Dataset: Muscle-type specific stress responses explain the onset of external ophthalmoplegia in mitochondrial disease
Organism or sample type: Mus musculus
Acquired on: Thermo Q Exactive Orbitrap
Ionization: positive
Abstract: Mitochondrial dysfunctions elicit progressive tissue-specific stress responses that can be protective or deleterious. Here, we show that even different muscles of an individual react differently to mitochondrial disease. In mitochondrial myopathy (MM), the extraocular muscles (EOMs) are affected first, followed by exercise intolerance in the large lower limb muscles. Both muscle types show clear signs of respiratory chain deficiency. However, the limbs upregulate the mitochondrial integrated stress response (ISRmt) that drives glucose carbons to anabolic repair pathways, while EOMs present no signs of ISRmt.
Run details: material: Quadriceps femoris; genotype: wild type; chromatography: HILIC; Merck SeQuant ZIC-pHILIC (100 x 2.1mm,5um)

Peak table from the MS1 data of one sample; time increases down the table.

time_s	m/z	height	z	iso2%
155	124.076	1.6e6	-	-
155	222.112	6.2e5	-	-
155	128.948	5.1e5	-	-
155	128.958	4.3e5	-	-
155	245.100	4.2e5	-	-
155	190.954	1.8e5	-	-
155	137.071	1.8e5	-	-
155	167.154	1.4e5	-	-
155	150.055	1.3e5	-	-
156	59.061	1.2e6	-	-
156	295.140	2.2e5	-	-
156	196.064	1.5e5	-	-
157	299.100	1.8e5	-	-
157	220.218	1.7e5	-	-
157	147.113	1.6e5	-	-
157	181.016	1.3e5	-	-
159	114.066	2.5e6	-	-
159	69.070	2.4e6	1	-
159	100.076	2.4e6	-	-
159	74.060	1.8e6	-	-
159	105.042	1.3e6	-	-
159	132.102	1.2e6	-	-
159	81.045	1.1e6	-	-
159	102.091	1.1e6	-	-
159	97.040	6.7e5	-	-
159	72.081	6.0e5	-	-
159	147.998	4.8e5	-	-
159	60.045	4.2e5	-	-
159	115.095	4.0e5	-	-
159	112.087	3.4e5	-	-
159	136.076	3.4e5	-	-
159	110.097	3.2e5	-	-
159	70.065	3.2e5	-	-
159	111.092	2.9e5	-	-
159	322.141	2.9e5	1	-
159	115.123	2.8e5	-	-
159	90.091	2.6e5	-	-
159	144.982	2.6e5	-	-
159	84.081	2.6e5	-	-
159	146.060	2.5e5	-	-
159	132.077	2.1e5	-	-
159	136.062	2.0e5	-	-
159	138.055	1.9e5	-	-
159	125.079	1.7e5	-	-
159	111.055	1.7e5	-	-
159	101.071	1.5e5	-	-
159	122.060	1.4e5	-	-
159	127.087	1.3e5	-	-
160	244.154	9.1e5	1	-
160	131.070	4.5e5	-	-
160	82.065	3.0e5	-	-
160	169.980	1.3e5	-	-
161	298.097	1.2e6	-	-
161	235.921	2.8e5	-	-
161	132.066	1.8e5	-	-
161	199.037	1.6e5	-	-
161	327.008	1.5e5	-	-
161	198.043	1.5e5	-	-
161	239.079	1.3e5	-	-
162	110.060	1.3e6	-	-
162	203.008	5.8e5	-	-
162	134.081	4.8e5	-	-
162	130.958	4.7e5	-	-
162	255.065	2.0e5	-	-
162	244.035	1.9e5	-	-
162	105.074	1.4e5	-	-
162	224.057	1.3e5	-	-
163	226.084	2.6e6	1	-
163	225.131	3.3e5	-	-
163	143.082	2.3e5	-	-
164	133.076	5.8e5	-	-
164	254.115	1.5e5	-	-
164	151.016	1.3e5	-	-
166	442.901	2.9e5	-	-
166	610.865	1.6e5	-	-
167	402.882	7.5e5	-	-
167	358.918	5.5e5	-	-
167	526.883	5.2e5	-	-
167	486.865	3.5e5	-	-
167	193.108	1.8e5	-	-
167	236.922	1.4e5	-	-
168	296.918	2.7e6	1	-
168	318.900	2.0e6	-	-
168	242.100	1.8e6	1	-
168	380.900	1.1e6	-	-
168	223.056	8.3e5	-	-
168	464.883	5.4e5	-	-
168	202.107	4.9e5	-	-
168	207.134	4.7e5	-	-
168	184.097	3.5e5	-	-
168	424.864	3.2e5	-	-
168	132.077	2.6e5	-	-
168	264.082	2.5e5	-	-
168	139.050	1.9e5	-	-
168	255.145	1.5e5	-	-
169	215.139	5.9e5	1	-
169	249.144	2.6e5	-	-
169	304.074	1.3e5	-	-
170	548.865	3.1e5	-	-
171	166.107	1.9e5	-	-
